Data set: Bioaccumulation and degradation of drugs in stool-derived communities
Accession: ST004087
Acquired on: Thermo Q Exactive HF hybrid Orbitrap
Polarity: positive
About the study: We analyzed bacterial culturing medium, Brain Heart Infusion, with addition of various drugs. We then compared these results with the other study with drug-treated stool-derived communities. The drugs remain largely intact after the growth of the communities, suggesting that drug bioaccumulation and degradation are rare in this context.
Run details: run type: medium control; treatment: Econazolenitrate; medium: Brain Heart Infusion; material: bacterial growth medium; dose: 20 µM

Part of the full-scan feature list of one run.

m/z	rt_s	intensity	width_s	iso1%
299.9127	43	5.3e5	3	-
202.1075	43	4.8e5	10	-
305.1525	43	4.7e5	4	-
333.0568	43	4.5e5	3	-
292.0850	43	4.2e5	2	-
260.9994	43	3.9e5	4	-
229.1547	44	1.8e6	5	22
163.0866	44	5.3e5	7	-
284.1969	44	5.1e5	8	-
537.5356	44	5.0e5	6	-
194.0813	44	4.0e5	7	-
196.0969	44	3.8e5	4	-
128.0708	44	2.6e6	6	-
208.0970	44	1.5e6	6	-
213.1022	44	1.3e6	4	-
198.1127	44	1.0e6	10	-
241.0017	44	4.4e5	2	-
278.0144	44	4.4e5	2	-
296.0327	44	4.0e5	3	-
112.0759	44	3.7e5	9	-
122.0966	45	3.4e6	4	-
199.9754	45	2.3e6	4	-
168.0631	45	2.3e6	3	-
111.0205	45	8.9e5	16	-
263.9989	45	8.3e5	3	-
331.9152	45	7.1e5	3	-
301.1757	45	5.2e5	4	-
191.1391	45	4.2e5	2	-
241.0270	45	3.9e5	3	-
173.1285	45	3.6e6	7	-
241.1700	45	1.1e6	6	-
227.0113	45	5.3e5	3	-
282.1447	45	4.9e5	4	-
368.9025	45	3.9e5	3	-
227.1028	45	3.6e5	4	-
176.1184	45	3.4e5	3	-
114.0552	45	2.2e6	5	-
201.1235	45	1.7e6	6	-
370.2338	45	1.2e6	9	-
309.1557	45	9.6e5	7	-
